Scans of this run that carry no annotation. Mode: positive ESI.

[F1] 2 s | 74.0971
56.050(0.135)
57.034(0.037)
57.054(0.009)
58.030(0.039)
74.097(1.000)

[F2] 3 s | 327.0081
98.985(1.000)
174.993(0.203)
251.001(0.127)

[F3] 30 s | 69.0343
53.003(0.135)
54.006(0.011)
69.034(1.000)

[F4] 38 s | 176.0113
132.022(1.000)
133.025(0.113)
176.011(0.257)

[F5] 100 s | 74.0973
56.050(0.363)
57.034(0.099)
57.054(0.019)
58.030(0.039)
58.066(0.050)
74.097(1.000)

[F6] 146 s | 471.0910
58.962(0.024)
70.066(0.036)
86.097(0.043)
112.956(0.029)
183.033(0.029)
282.299(0.030)
365.107(0.036)
471.089(1.000)

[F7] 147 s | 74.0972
56.050(0.278)
57.034(0.083)
57.054(0.018)
58.030(0.037)
58.066(0.028)
74.097(1.000)

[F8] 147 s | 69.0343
53.003(0.157)
69.034(1.000)

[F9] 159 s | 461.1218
86.097(0.051)
107.049(0.110)
117.058(0.058)
123.045(0.038)
173.126(0.033)
265.071(0.057)
461.122(1.000)

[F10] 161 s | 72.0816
53.039(0.015)
55.055(0.366)
56.050(0.025)
56.059(0.023)
57.058(0.135)
72.082(1.000)

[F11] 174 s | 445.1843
86.097(0.814)
179.969(0.152)
265.144(1.000)
270.865(0.194)
380.217(0.200)

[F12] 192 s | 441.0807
60.888(0.045)
70.066(0.127)
107.050(0.124)
141.984(0.066)
162.104(0.062)
166.909(0.069)
193.961(0.058)
223.896(0.063)
279.027(0.087)
298.966(0.080)
441.079(1.000)

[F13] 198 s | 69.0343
53.003(0.124)
69.034(1.000)

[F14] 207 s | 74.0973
56.050(0.240)
57.034(0.062)
57.054(0.019)
58.030(0.034)
58.066(0.015)
74.097(1.000)

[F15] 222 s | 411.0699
107.050(0.081)
149.923(0.061)
178.191(0.057)
295.341(0.072)
346.174(0.071)
411.069(1.000)

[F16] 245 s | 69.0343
53.003(0.193)
69.034(1.000)

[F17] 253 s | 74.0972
56.050(0.211)
57.034(0.054)
57.054(0.014)
58.030(0.034)
58.066(0.012)
74.097(1.000)

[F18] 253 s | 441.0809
54.998(0.045)
60.897(0.044)
70.066(0.075)
80.948(0.045)
84.082(0.120)
239.106(0.054)
243.093(0.053)
441.080(1.000)

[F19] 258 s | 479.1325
101.054(0.359)
117.074(0.448)
123.045(1.000)
410.742(0.454)

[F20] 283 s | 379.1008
70.066(0.038)
143.823(0.032)
176.081(0.036)
218.118(0.071)
286.107(0.042)
379.101(1.000)

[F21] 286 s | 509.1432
121.151(0.037)
137.061(0.420)
138.063(0.171)
148.874(0.039)
509.143(1.000)

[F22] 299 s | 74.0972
56.050(0.189)
57.034(0.043)
57.054(0.014)
58.030(0.035)
58.066(0.011)
74.097(1.000)

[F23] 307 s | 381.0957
61.017(0.366)
70.066(0.519)
99.081(0.634)
107.050(0.557)
118.014(0.364)
153.092(0.491)
171.102(1.000)
203.129(0.653)

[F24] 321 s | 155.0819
67.055(0.595)
71.050(0.426)
81.071(0.450)
82.066(0.474)
83.050(0.274)
84.081(0.295)
86.061(0.299)
86.097(0.265)
95.050(0.711)
95.061(0.292)
95.086(0.615)
96.045(0.428)
97.065(0.293)
109.065(0.380)
109.077(0.384)
109.102(0.470)
110.061(1.000)
110.072(0.439)
110.097(0.322)
111.045(0.342)
111.081(0.659)
112.076(0.422)
113.964(0.354)
114.056(0.380)
114.092(0.445)
123.045(0.285)
127.059(0.270)
128.071(0.444)
128.108(0.315)
131.975(0.392)
137.060(0.314)
137.071(0.934)
137.097(0.376)
138.055(0.954)
138.092(0.685)
155.081(0.865)

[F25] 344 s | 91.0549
65.039(0.111)
66.043(0.008)
91.055(1.000)

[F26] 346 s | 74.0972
56.050(0.214)
57.034(0.050)
57.054(0.014)
58.030(0.037)
74.097(1.000)

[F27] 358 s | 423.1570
70.066(0.084)
125.069(0.523)
139.085(0.229)
181.060(0.059)
196.095(0.352)
213.124(0.051)
267.133(0.081)
286.114(0.057)
316.107(0.961)
317.111(0.146)
423.158(1.000)

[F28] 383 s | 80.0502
51.024(0.020)
53.003(0.031)
53.040(0.400)
80.050(1.000)

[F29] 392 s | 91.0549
65.039(0.110)
66.043(0.005)
91.055(1.000)

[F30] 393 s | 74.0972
56.050(0.210)
57.034(0.060)
57.054(0.015)
58.030(0.031)
58.066(0.017)
74.097(1.000)

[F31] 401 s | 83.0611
53.003(0.020)
55.055(0.172)
56.050(0.256)
67.055(0.023)
83.061(1.000)

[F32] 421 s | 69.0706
53.003(1.000)
54.006(0.050)
64.018(0.046)

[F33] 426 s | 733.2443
86.097(0.042)
347.125(1.000)
348.127(0.184)
363.106(0.123)
409.112(0.542)
410.114(0.106)
509.150(0.185)
510.151(0.050)
527.161(0.067)

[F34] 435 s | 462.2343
70.066(0.091)
86.097(0.078)
137.060(1.000)
138.064(0.094)
462.236(0.224)

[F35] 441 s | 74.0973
56.050(0.201)
57.034(0.053)
57.054(0.011)
58.030(0.026)
58.066(0.015)
74.097(1.000)

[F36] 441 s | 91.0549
65.039(0.112)
66.043(0.010)
91.055(1.000)

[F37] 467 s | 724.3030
138.056(0.024)
150.053(0.028)
208.059(0.024)
221.090(0.040)
226.069(0.054)
239.102(0.021)
297.107(0.037)
298.090(0.237)
299.095(0.022)
323.123(0.026)
351.154(0.335)
352.157(0.065)
368.143(0.095)
378.165(0.038)
379.149(0.034)
397.160(0.144)
398.164(0.027)
480.197(0.338)
481.199(0.092)
508.193(0.119)
509.195(0.033)
526.205(0.024)
653.266(0.041)
724.303(1.000)

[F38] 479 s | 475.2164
295.152(0.052)
313.162(0.019)
457.206(0.428)
458.209(0.133)
475.215(1.000)

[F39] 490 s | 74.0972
56.050(0.172)
57.034(0.048)
58.030(0.025)
74.097(1.000)

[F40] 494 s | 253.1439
57.034(0.132)
67.055(0.166)
69.034(0.201)
71.050(0.252)
79.055(0.242)
81.034(0.428)
81.071(0.237)
85.029(0.270)
91.055(0.306)
93.071(0.257)
95.050(0.130)
95.086(0.186)
97.066(0.126)
98.985(0.243)
105.070(0.273)
107.086(0.167)
109.065(0.673)
111.045(0.151)
117.070(0.247)
119.086(0.211)
121.065(0.231)
123.081(0.276)
133.102(0.161)
135.081(0.163)
137.060(0.123)
145.050(0.123)
161.097(0.134)
163.075(0.157)
175.113(0.141)
181.087(0.922)
189.128(0.203)
193.123(0.288)
217.123(0.262)
235.133(0.545)
236.134(0.132)
253.142(1.000)

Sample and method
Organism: Cyrtopodium glutiniferum
Instrument: Q Exactive Plus
Study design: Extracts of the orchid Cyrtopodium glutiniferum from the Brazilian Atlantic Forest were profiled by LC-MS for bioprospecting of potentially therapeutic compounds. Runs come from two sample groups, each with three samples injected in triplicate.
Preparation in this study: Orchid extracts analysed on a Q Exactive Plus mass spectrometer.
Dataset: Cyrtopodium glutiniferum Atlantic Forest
